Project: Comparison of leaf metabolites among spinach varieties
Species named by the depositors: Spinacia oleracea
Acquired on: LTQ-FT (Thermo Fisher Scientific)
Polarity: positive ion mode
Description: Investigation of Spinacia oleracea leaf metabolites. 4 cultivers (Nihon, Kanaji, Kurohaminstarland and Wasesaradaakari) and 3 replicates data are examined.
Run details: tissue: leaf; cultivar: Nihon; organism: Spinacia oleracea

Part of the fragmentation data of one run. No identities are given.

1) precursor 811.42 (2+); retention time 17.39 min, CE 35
# +++ (> 30 %)
680.24	736.77	737.47
# ++ (5–30 %)
666.42	681.05	723.09	788.53	793.70	995.44	1066.46	1164.65	1165.52	1166.56	1222.64
# + (≤ 5 %)
308.16	727.72	728.47	1065.40	1221.90

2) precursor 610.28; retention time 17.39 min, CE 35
# +++ (> 30 %)
397.25	398.26	448.20	449.30
# ++ (5–30 %)
195.12	236.19	365.22	366.25	368.15	369.26	436.13	437.20	577.27	578.35
# + (≤ 5 %)
196.24	592.19

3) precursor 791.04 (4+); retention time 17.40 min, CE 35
# +++ (> 30 %)
775.45
# ++ (5–30 %)
748.89	751.95	755.03	756.99	758.49	763.95	765.83	768.61	769.77	771.04	772.23	925.56	936.58	942.30	951.29	952.19	957.76	963.75	964.53	969.55	975.05	979.77	985.02	985.88	994.12	998.24	1000.35	1000.99	1003.88	1004.94	1006.05	1007.07	1010.63	1011.38	1344.37

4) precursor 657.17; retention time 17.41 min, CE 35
# +++ (> 30 %)
333.08	494.95

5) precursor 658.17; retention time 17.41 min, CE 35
# +++ (> 30 %)
333.07	334.07	495.99
# ++ (5–30 %)
441.12	495.05
# + (≤ 5 %)
442.22

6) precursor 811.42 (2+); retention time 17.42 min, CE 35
# +++ (> 30 %)
680.21	736.73
# ++ (5–30 %)
666.30	681.00	722.96	737.43	788.48	793.29	793.91	1066.51	1164.65	1165.55	1166.51	1222.63
# + (≤ 5 %)
667.03	728.44	995.60	1065.44	1223.72

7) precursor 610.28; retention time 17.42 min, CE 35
# +++ (> 30 %)
397.20	398.21	448.14	449.15
# ++ (5–30 %)
195.15	196.18	236.25	237.23	365.27	366.13	368.10	369.31	436.34	437.10	577.79	578.42
# + (≤ 5 %)
404.98	592.32

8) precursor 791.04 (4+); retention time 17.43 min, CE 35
# +++ (> 30 %)
775.42	951.34	1000.86
# ++ (5–30 %)
746.39	748.92	756.70	763.27	766.48	768.67	770.77	772.29	773.47	779.70	891.38	926.13	939.47	942.62	945.69	952.18	954.93	957.88	962.84	963.78	980.15	983.30	989.36	994.71	998.17	999.97	1005.10	1006.76	1010.33	1011.30	1025.45	1026.29	1344.09

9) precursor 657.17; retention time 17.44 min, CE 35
# +++ (> 30 %)
333.10	494.93
# + (≤ 5 %)
441.17

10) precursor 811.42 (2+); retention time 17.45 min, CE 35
# +++ (> 30 %)
680.23	736.95
# ++ (5–30 %)
666.16	680.96	722.72	728.31	736.35	737.97	788.26	789.00	1066.44	1164.43	1165.44	1222.62
# + (≤ 5 %)
666.96	723.71	793.51	995.38	1065.43	1166.59	1221.68

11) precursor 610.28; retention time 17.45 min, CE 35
# +++ (> 30 %)
397.23	398.23	448.24	449.21
# ++ (5–30 %)
195.09	196.12	236.27	365.21	366.23	368.21	369.14	436.09	437.09	577.24	578.22
# + (≤ 5 %)
174.21	237.23	435.13	592.31

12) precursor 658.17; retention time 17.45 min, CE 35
# +++ (> 30 %)
333.06	334.05	496.07
# ++ (5–30 %)
441.20	495.06
# + (≤ 5 %)
318.12	442.26	482.17	640.22

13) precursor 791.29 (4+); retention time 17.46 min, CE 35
# +++ (> 30 %)
775.31	963.62
# ++ (5–30 %)
750.89	757.42	763.74	764.38	766.41	768.27	770.74	772.82	776.92	942.30	945.56	951.18	957.72	964.57	973.70	979.34	989.15	994.39	998.27	1000.22	1001.04	1005.41	1006.32	1007.03	1010.66	1025.77	1344.64
# + (≤ 5 %)
745.90	748.47	761.83	765.59	936.91	953.75	969.93

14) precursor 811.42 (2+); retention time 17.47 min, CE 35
# +++ (> 30 %)
680.25	736.75	737.42
# ++ (5–30 %)
666.36	680.99	722.74	723.45	728.03	788.51	793.66	1066.47	1164.58	1165.49	1222.63
# + (≤ 5 %)
665.54	666.99	994.51	995.54	1065.50	1166.56	1221.67	1223.66

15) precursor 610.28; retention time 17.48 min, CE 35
# +++ (> 30 %)
397.19	398.18	448.20	449.22	578.24
# ++ (5–30 %)
174.23	195.16	196.15	236.21	237.27	365.34	366.23	368.10	369.24	436.28	437.26	577.23
# + (≤ 5 %)
434.23	435.46	592.09	593.28

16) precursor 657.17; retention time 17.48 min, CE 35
# +++ (> 30 %)
333.07	494.97
# ++ (5–30 %)
481.18
# + (≤ 5 %)
441.17

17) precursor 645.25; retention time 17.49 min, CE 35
# +++ (> 30 %)
436.18	469.03	482.54	483.28	488.39	510.57	511.36	530.33	538.16	550.28	580.37	587.48	599.24	609.80	613.75	626.72	627.34	632.02	633.13
# ++ (5–30 %)
299.48	303.03	358.24	404.33	432.26	439.29	439.95	447.42	449.17	512.27	524.21	533.17	540.39	564.96	588.12	601.29	622.76

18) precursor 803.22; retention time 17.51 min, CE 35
# +++ (> 30 %)
317.17	479.02	640.87	736.58	776.56	785.22
# ++ (5–30 %)
325.38	326.25	456.08	461.32	526.29	555.57	571.17	609.35	641.55	672.49	681.13	714.34	715.27	728.09	729.41	737.63	779.10	780.33	781.31	786.17	787.62
# + (≤ 5 %)
273.10	275.25	341.17	370.69	502.14	679.84	723.75	766.71	770.76

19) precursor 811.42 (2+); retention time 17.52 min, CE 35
# +++ (> 30 %)
680.35	736.80	737.48
# ++ (5–30 %)
666.12	666.80	681.34	722.92	723.56	728.09	788.53	793.33	793.98	995.53	1066.38	1164.49	1165.51	1166.57	1222.45	1223.50
# + (≤ 5 %)
1065.45	1221.49

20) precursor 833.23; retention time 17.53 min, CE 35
# +++ (> 30 %)
347.11	509.03
# ++ (5–30 %)
332.15	670.79

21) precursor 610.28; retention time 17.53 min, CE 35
# +++ (> 30 %)
397.21	398.22	448.17	449.19	578.28
# ++ (5–30 %)
195.14	196.14	236.19	365.10	366.16	368.19	369.29	436.17	437.13	577.23	592.27	593.23
# + (≤ 5 %)
237.30	435.39

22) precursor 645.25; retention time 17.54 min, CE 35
# +++ (> 30 %)
213.13	303.08	303.95	317.86	319.79	415.28	433.16	436.27	438.36	439.07	465.19	483.21	508.17	538.36	551.97	555.68	556.57	562.18	564.00	567.09	575.42	599.26	612.85	620.98	627.38	635.87
# ++ (5–30 %)
336.44	343.90	389.14	449.24	452.98	466.48	509.13	528.36	567.90	591.16

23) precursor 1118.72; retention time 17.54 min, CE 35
# +++ (> 30 %)
776.95	1044.19	1047.49
# ++ (5–30 %)
492.40	576.06	852.76	921.50	957.30	1075.54	1078.61
# + (≤ 5 %)
451.20	956.11

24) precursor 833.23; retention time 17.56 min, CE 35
# +++ (> 30 %)
347.18	509.00	670.96
# ++ (5–30 %)
332.09

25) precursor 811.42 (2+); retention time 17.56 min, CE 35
# +++ (> 30 %)
680.16	736.71
# ++ (5–30 %)
666.18	680.99	722.96	737.44	788.54	793.58	1065.40	1066.39	1164.50	1165.53	1221.72	1222.57
# + (≤ 5 %)
727.93	787.92	995.41	1166.56	1223.57

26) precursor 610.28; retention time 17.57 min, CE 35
# +++ (> 30 %)
397.20	398.24	448.19	449.19	578.30
# ++ (5–30 %)
195.14	196.15	236.22	365.20	366.31	368.27	369.31	436.22	437.15	577.43	592.42
# + (≤ 5 %)
237.21	337.44	593.31

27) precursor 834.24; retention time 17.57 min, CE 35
# +++ (> 30 %)
347.07	348.05	509.98	671.97
# ++ (5–30 %)
332.07	333.10	508.89	670.98	695.77	752.58	793.85	802.55	820.56
# + (≤ 5 %)
681.96

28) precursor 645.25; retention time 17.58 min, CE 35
# +++ (> 30 %)
436.09	563.93	580.35	596.97	609.23	627.08
# ++ (5–30 %)
208.11	226.48	285.23	316.14	342.35	355.31	369.62	383.41	414.30	421.55	433.37	460.65	465.02	466.53	468.18	469.28	482.96	502.46	523.94	528.36	530.21	550.09	556.30	558.25	566.48	569.09	583.42	613.26	632.65	635.71

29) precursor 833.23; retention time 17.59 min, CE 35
# +++ (> 30 %)
347.10	508.93
# ++ (5–30 %)
332.16	671.03
# + (≤ 5 %)
670.38

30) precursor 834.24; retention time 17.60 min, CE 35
# +++ (> 30 %)
347.11	348.13	508.96	509.91	672.02
# ++ (5–30 %)
332.16	333.14	671.29	681.99	695.83	752.38	793.95	802.39	825.58
# + (≤ 5 %)
390.36	777.40	809.77	816.87	822.35

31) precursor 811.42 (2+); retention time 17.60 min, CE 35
# +++ (> 30 %)
680.23	737.07
# ++ (5–30 %)
666.20	680.92	722.93	727.89	736.32	788.30	793.52	1066.47	1164.50	1165.51	1222.54
# + (≤ 5 %)
788.98	794.35	994.42	1065.40	1166.58

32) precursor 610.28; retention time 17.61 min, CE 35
# +++ (> 30 %)
397.21	398.22	448.26	449.30	578.25
# ++ (5–30 %)
195.23	196.25	236.19	365.24	366.21	368.19	369.24	436.18	437.16	577.20	592.25
# + (≤ 5 %)
174.31	237.25	593.31

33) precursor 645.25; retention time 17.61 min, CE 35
# +++ (> 30 %)
502.41	533.39	620.76	627.18	635.97	636.76
# ++ (5–30 %)
208.11	281.98	288.23	295.00	302.15	334.40	346.99	396.12	415.54	422.24	433.28	436.25	450.28	496.27	511.14	525.42	531.11	534.71	542.44	551.42	563.29	564.22	570.27	580.65	584.29	592.74	600.51	605.63	607.43	610.22

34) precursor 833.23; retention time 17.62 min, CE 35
# +++ (> 30 %)
347.21	508.86
# ++ (5–30 %)
332.02	670.85

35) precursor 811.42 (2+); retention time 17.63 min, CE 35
# +++ (> 30 %)
680.22	736.71	737.40
# ++ (5–30 %)
666.29	667.08	681.00	722.87	788.50	793.60	1065.49	1066.49	1164.62	1165.48	1166.58	1222.61
# + (≤ 5 %)
727.65	728.49	801.94	995.54	1221.57

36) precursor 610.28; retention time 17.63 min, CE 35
# +++ (> 30 %)
397.19	398.31	448.17	449.19	578.32
# ++ (5–30 %)
195.13	196.18	236.18	365.14	366.25	368.26	369.25	436.15	437.22
# + (≤ 5 %)
237.15	577.39	592.26	593.26

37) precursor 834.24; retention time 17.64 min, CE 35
# +++ (> 30 %)
332.11	347.08	348.14	509.00	510.04	672.02	695.89	752.30	802.48	810.74
# ++ (5–30 %)
317.96	333.25	559.01	579.38	584.49	671.08	672.90	682.24	688.01	694.04	703.80	738.47	742.09	745.11	753.03	781.98	793.80	794.45	816.83	817.95	821.67
# + (≤ 5 %)
331.20	472.27	527.14	592.90	819.62

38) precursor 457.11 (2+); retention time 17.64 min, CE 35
# +++ (> 30 %)
439.07

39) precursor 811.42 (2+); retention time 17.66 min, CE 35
# +++ (> 30 %)
680.19	736.90
# ++ (5–30 %)
666.41	681.01	722.76	728.11	788.49	793.61	1066.50	1164.48	1165.52	1222.55
# + (≤ 5 %)
665.73	723.47

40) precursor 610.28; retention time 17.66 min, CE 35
# +++ (> 30 %)
397.24	398.24	448.21	449.21	578.29
# ++ (5–30 %)
195.10	196.21	236.13	365.26	366.33	368.20	369.29	436.18	437.24	577.19	592.31
# + (≤ 5 %)
224.28	593.37
